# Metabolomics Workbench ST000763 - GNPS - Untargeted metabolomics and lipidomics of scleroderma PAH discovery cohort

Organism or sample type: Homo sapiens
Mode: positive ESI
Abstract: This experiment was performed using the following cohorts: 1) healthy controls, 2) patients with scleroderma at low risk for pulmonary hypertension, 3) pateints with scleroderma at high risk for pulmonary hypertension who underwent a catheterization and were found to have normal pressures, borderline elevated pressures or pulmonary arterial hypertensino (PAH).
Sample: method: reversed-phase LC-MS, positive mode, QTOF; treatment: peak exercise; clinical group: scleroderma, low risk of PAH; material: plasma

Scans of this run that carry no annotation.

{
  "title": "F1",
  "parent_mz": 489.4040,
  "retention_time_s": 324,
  "MZ": [59.0616, 431.3488, 472.2799, 489.4071],
  "relInt": [18, 3, 6, 100]
}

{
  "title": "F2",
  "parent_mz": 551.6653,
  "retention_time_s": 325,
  "MZ": [57.0777, 59.0626, 88.0760, 100.1100, 100.1201, 125.0981, 351.2837, 469.3506, 533.4940, 551.6643],
  "relInt": [9, 27, 16, 35, 9, 26, 11, 100, 80, 81]
}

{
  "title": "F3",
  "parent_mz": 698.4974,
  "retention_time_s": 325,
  "MZ": [119.0892, 416.3169, 533.3718, 639.4270, 653.4039, 653.4400, 689.5671, 698.5033],
  "relInt": [10, 2, 1, 2, 2, 30, 9, 100]
}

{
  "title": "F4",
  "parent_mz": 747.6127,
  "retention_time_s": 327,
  "MZ": [184.0734, 689.5589, 747.6046],
  "relInt": [28, 100, 31]
}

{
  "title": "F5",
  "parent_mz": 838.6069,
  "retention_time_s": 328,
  "MZ": [184.0732, 780.5521, 838.6023],
  "relInt": [10, 100, 25]
}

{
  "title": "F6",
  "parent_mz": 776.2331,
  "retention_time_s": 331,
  "MZ": [184.0728, 223.0635, 266.9982, 281.0500, 297.0836, 341.0165, 355.0702, 371.0999, 389.1137, 415.0341, 429.0873, 445.1181, 503.1065, 519.1373, 571.4704, 593.4547, 617.1859, 717.4449, 730.5370, 741.1947, 754.5367, 776.2300],
  "relInt": [5, 4, 5, 13, 4, 12, 31, 37, 2, 2, 17, 17, 13, 4, 3, 24, 2, 27, 6, 14, 2, 100]
}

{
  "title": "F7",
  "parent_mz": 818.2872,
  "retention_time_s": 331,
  "MZ": [59.0632, 184.0732, 219.1734, 719.5623, 730.5364, 731.5388, 759.4324, 801.5186],
  "relInt": [3, 13, 5, 3, 19, 100, 6, 5]
}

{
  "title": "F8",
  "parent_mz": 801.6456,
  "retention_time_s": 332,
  "MZ": [184.0734, 219.1748, 784.5267, 801.6433],
  "relInt": [5, 100, 18, 17]
}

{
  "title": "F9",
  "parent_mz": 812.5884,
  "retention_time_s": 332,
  "MZ": [184.0735, 627.5281, 752.5200, 754.5368],
  "relInt": [14, 6, 6, 100]
}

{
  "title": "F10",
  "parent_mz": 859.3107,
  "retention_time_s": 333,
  "MZ": [100.1137, 184.0743, 413.2628, 413.2798, 469.3271, 674.4856, 686.0629, 714.5027, 718.4661, 752.5072, 753.5065, 772.4688, 772.5747, 777.5275, 799.4495, 801.6219, 801.6393, 802.5325, 806.4885, 827.5793, 829.0620, 859.3196],
  "relInt": [12, 16, 21, 7, 35, 6, 13, 11, 11, 5, 5, 12, 5, 21, 12, 14, 18, 15, 16, 5, 5, 100]
}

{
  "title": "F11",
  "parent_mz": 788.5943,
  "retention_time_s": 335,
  "MZ": [184.0726, 730.5367, 788.5847],
  "relInt": [14, 100, 40]
}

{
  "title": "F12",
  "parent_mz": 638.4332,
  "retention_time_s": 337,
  "MZ": [88.1133, 223.0543, 271.2012, 453.1260, 495.2677, 509.1883, 551.3362, 565.2508, 621.3114, 638.4319],
  "relInt": [17, 2, 2, 3, 2, 11, 1, 9, 46, 100]
}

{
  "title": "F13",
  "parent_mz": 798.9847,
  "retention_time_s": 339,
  "MZ": [184.0756, 219.1774, 327.2780, 337.3804, 391.2815, 613.5087, 778.5477, 779.5306, 780.5712],
  "relInt": [100, 27, 11, 6, 61, 45, 34, 17, 26]
}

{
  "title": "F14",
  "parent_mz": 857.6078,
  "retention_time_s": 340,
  "MZ": [184.0741, 756.5536, 757.5551, 758.5613, 813.5156],
  "relInt": [17, 100, 31, 30, 5]
}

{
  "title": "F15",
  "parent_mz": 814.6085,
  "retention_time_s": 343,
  "MZ": [184.0733, 756.5521, 814.6037],
  "relInt": [12, 100, 22]
}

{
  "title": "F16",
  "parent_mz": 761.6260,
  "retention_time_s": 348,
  "MZ": [184.0735, 703.5746, 761.6203],
  "relInt": [26, 100, 25]
}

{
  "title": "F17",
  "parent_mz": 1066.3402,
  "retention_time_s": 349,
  "MZ": [184.0736, 542.4915, 666.4825, 667.4877, 703.5737, 704.5798, 725.5580, 726.5622, 1066.3470],
  "relInt": [17, 4, 12, 3, 100, 51, 59, 34, 57]
}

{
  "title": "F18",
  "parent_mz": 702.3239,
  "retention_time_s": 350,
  "MZ": [184.0737, 185.0752, 308.2950, 684.5745, 685.4455],
  "relInt": [100, 10, 14, 5, 10]
}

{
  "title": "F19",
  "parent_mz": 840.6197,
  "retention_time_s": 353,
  "MZ": [184.0733, 782.5668, 840.6196],
  "relInt": [11, 100, 17]
}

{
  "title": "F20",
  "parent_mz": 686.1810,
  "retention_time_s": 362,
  "MZ": [207.0323, 223.0648, 266.9998, 281.0522, 297.0841, 341.0290, 355.0697, 371.1012, 373.0775, 429.0844, 669.1565, 686.1821],
  "relInt": [6, 11, 9, 18, 10, 2, 69, 54, 3, 6, 9, 100]
}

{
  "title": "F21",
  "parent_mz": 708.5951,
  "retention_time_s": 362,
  "MZ": [125.0000, 184.0739, 185.0764, 186.0779, 187.0816, 708.5999],
  "relInt": [1, 20, 10, 7, 1, 100]
}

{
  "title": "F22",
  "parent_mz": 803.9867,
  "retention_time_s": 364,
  "MZ": [184.0740, 185.0773, 621.4909, 745.4688, 782.5695, 783.5748, 784.5756],
  "relInt": [76, 11, 8, 6, 97, 100, 52]
}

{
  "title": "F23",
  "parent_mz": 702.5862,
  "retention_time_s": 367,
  "MZ": [184.0714, 264.2688, 265.2714, 266.2747, 504.5029, 520.5078, 521.5115, 522.5151, 540.5226, 684.5668],
  "relInt": [4, 15, 20, 8, 9, 5, 11, 28, 5, 100]
}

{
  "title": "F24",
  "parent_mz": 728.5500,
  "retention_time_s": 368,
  "MZ": [184.0733, 466.3306, 502.3288, 587.5039, 717.5855, 728.5563],
  "relInt": [18, 1, 2, 10, 1, 100]
}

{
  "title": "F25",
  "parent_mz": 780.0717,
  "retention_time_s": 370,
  "MZ": [184.0733, 185.0763, 575.5074, 597.4832, 721.4766, 758.5697, 759.5720, 760.5713],
  "relInt": [50, 6, 4, 16, 23, 64, 100, 54]
}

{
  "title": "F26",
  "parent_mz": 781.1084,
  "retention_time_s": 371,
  "MZ": [146.9824, 184.0725, 185.0765, 575.5030, 576.5063, 597.4840, 598.4902, 721.4787, 722.4797, 745.4824, 758.5698, 759.5712, 760.5759, 761.5739, 762.5804],
  "relInt": [10, 100, 7, 9, 11, 42, 64, 47, 88, 6, 56, 39, 50, 34, 9]
}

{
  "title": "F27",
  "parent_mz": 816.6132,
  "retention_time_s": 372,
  "MZ": [184.0733, 758.5681, 816.6184],
  "relInt": [13, 100, 25]
}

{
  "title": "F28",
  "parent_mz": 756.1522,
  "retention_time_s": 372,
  "MZ": [184.0747, 184.0961, 185.0764],
  "relInt": [100, 3, 14]
}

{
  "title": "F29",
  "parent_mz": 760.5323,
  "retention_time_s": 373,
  "MZ": [86.0985, 125.0001, 184.0730, 185.0759, 186.0777, 758.1471],
  "relInt": [3, 7, 100, 55, 31, 9]
}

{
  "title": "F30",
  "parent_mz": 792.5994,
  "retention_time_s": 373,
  "MZ": [184.0736, 758.5664, 759.5714, 760.5721, 792.5886],
  "relInt": [26, 22, 18, 1, 100]
}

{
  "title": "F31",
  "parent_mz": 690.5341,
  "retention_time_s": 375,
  "MZ": [184.0728, 450.3036, 549.4851, 575.5070, 690.5385],
  "relInt": [22, 1, 13, 1, 100]
}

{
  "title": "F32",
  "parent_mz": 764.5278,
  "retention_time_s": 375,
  "MZ": [579.5331, 623.5027, 764.5348],
  "relInt": [100, 32, 54]
}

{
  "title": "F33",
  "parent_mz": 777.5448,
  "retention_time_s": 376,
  "MZ": [184.0735, 185.0751, 478.3110, 478.3289, 502.3274, 503.3411, 575.4865, 575.5246, 579.5369, 592.5247, 592.5537, 594.5152, 637.4061, 649.4186, 664.2610, 718.4979, 718.5219, 758.5560, 758.5781, 759.6054, 760.5601, 777.5453],
  "relInt": [7, 2, 1, 5, 12, 1, 2, 1, 3, 3, 2, 1, 1, 4, 1, 2, 1, 1, 1, 2, 1, 100]
}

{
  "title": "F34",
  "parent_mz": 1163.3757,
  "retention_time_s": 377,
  "MZ": [184.0734, 758.5671, 759.5700, 784.5821, 785.5891, 808.5778],
  "relInt": [9, 53, 12, 100, 16, 3]
}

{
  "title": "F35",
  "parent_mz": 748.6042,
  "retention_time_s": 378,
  "MZ": [184.0738, 185.0765, 186.0785, 203.1799, 359.2589, 361.2745, 388.2614, 390.2769, 484.2810, 607.5068, 730.5178],
  "relInt": [100, 31, 12, 3, 7, 73, 51, 5, 7, 39, 4]
}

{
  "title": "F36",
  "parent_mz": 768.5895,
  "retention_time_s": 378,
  "MZ": [184.0735, 579.5341, 751.5465, 768.5841],
  "relInt": [15, 89, 7, 100]
}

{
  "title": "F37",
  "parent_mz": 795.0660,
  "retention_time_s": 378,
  "MZ": [184.0735, 185.0759, 623.5016, 747.4933, 758.5743, 759.5746, 781.5470, 783.5746, 784.5850, 785.5873, 786.5900, 787.5924, 788.5977, 795.0561],
  "relInt": [39, 6, 8, 9, 3, 5, 4, 5, 100, 72, 87, 58, 18, 4]
}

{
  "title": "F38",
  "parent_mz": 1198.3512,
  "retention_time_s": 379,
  "MZ": [623.5042, 747.4940, 784.5797, 785.5877, 786.5955, 792.5886, 793.6047, 805.5456, 806.5652, 807.5661, 808.5823, 809.5827, 828.5617, 830.5659, 1198.3508],
  "relInt": [6, 9, 6, 10, 3, 3, 4, 3, 100, 12, 6, 4, 3, 7, 87]
}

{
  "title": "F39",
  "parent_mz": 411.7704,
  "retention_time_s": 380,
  "MZ": [124.9966, 163.0149, 319.1938, 321.2118, 345.2034, 411.7669],
  "relInt": [4, 4, 100, 17, 5, 29]
}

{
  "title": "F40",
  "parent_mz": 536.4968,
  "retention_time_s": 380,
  "MZ": [250.2482, 262.2531, 280.2615, 500.4704, 518.4930],
  "relInt": [7, 65, 5, 6, 100]
}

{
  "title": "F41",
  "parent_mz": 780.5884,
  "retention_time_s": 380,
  "MZ": [146.9799, 184.0731, 185.0776, 575.5013, 597.4836, 721.4786, 758.5697, 759.5731, 760.5827],
  "relInt": [4, 100, 3, 7, 31, 45, 71, 73, 4]
}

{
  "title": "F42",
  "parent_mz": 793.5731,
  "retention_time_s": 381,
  "MZ": [184.0731, 185.0759, 784.5847, 785.5895],
  "relInt": [40, 5, 100, 91]
}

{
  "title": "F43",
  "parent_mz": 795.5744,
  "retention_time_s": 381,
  "MZ": [184.0735, 601.5176, 623.4962, 747.4892, 784.5831, 785.5822, 787.5939, 795.5781],
  "relInt": [18, 3, 12, 14, 100, 12, 4, 47]
}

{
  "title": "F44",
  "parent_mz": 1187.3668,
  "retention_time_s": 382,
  "MZ": [184.0730, 623.5081, 747.4977, 784.5840, 785.5848, 806.5676, 807.5649, 1187.3628],
  "relInt": [7, 5, 7, 73, 13, 100, 17, 42]
}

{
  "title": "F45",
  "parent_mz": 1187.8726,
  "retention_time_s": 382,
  "MZ": [184.0735, 623.4988, 747.5008, 772.5826, 784.5787, 785.5827, 786.5901, 806.5653, 807.5685, 808.5797, 1187.8596],
  "relInt": [9, 4, 8, 6, 84, 53, 4, 100, 68, 13, 54]
}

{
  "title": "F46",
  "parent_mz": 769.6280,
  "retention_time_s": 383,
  "MZ": [579.5355, 580.5380, 752.5527],
  "relInt": [14, 100, 9]
}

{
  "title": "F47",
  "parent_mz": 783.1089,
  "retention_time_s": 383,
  "MZ": [184.0737, 185.0768, 758.5630, 759.5750, 780.5512, 781.5526],
  "relInt": [100, 9, 4, 5, 8, 5]
}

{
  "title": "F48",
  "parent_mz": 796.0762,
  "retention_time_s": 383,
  "MZ": [184.0737, 623.5052, 624.5007, 747.4916, 748.5007, 784.5844, 785.5899, 786.5914, 796.0751],
  "relInt": [100, 5, 5, 8, 6, 54, 52, 4, 14]
}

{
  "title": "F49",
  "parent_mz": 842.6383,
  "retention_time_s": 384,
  "MZ": [184.0734, 784.5842, 842.6352],
  "relInt": [11, 100, 24]
}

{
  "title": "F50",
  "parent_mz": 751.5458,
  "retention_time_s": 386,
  "MZ": [579.5317, 609.5156, 610.5245, 751.5458],
  "relInt": [100, 3, 29, 69]
}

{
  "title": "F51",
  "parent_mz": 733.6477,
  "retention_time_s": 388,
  "MZ": [125.0001, 184.0733, 185.0764, 186.0779, 715.6004, 731.2717],
  "relInt": [3, 100, 46, 20, 8, 3]
}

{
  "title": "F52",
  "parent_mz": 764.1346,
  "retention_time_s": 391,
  "MZ": [184.0735, 579.5334, 581.4865, 705.4809, 734.5660, 742.5754, 756.5530],
  "relInt": [5, 100, 3, 28, 4, 5, 4]
}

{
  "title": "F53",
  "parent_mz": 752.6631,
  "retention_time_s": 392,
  "MZ": [371.2275, 387.2805, 579.5332, 580.5313, 583.5153, 609.5187, 611.5285, 752.6621],
  "relInt": [7, 4, 100, 5, 5, 3, 20, 54]
}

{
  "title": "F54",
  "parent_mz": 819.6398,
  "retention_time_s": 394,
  "MZ": [184.0735, 185.0761, 760.5864, 761.5875, 810.5991],
  "relInt": [69, 10, 10, 100, 3]
}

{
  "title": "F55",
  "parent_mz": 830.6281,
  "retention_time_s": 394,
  "MZ": [184.0732, 219.1742, 220.1777, 647.5063, 743.5708, 757.4961, 771.4870, 772.5814, 813.5648],
  "relInt": [45, 11, 4, 5, 24, 8, 12, 100, 16]
}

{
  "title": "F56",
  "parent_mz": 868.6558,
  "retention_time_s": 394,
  "MZ": [184.0731, 768.5855, 769.5900, 785.5885, 810.5961, 868.6510],
  "relInt": [11, 9, 9, 4, 100, 29]
}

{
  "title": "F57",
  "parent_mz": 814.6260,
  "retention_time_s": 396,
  "MZ": [184.0730, 185.0767, 186.0772, 629.5513, 758.5683, 814.6213],
  "relInt": [14, 2, 1, 2, 38, 100]
}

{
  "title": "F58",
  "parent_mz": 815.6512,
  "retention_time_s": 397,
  "MZ": [184.0727, 185.0760, 630.5523, 757.6225, 758.5685, 759.5703],
  "relInt": [49, 5, 4, 4, 10, 100]
}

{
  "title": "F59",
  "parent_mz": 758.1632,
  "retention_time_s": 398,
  "MZ": [184.0734, 185.0755],
  "relInt": [100, 9]
}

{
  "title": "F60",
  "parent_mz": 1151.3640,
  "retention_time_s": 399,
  "MZ": [184.0729, 723.4904, 760.5829, 761.5817, 782.5627, 783.5692, 1151.3628],
  "relInt": [6, 7, 83, 14, 100, 9, 35]
}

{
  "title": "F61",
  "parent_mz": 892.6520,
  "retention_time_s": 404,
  "MZ": [184.0742, 810.5757, 834.5989],
  "relInt": [9, 3, 100]
}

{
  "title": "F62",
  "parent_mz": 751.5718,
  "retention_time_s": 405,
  "MZ": [203.1799, 361.2741, 362.2776, 387.2890, 388.2923, 390.2766, 391.2801, 484.2846, 485.2871, 609.5192, 610.5266, 733.5347],
  "relInt": [4, 68, 100, 6, 6, 61, 57, 7, 9, 3, 71, 8]
}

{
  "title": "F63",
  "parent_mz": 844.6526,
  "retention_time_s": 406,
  "MZ": [184.0732, 786.5989, 844.6424],
  "relInt": [13, 100, 29]
}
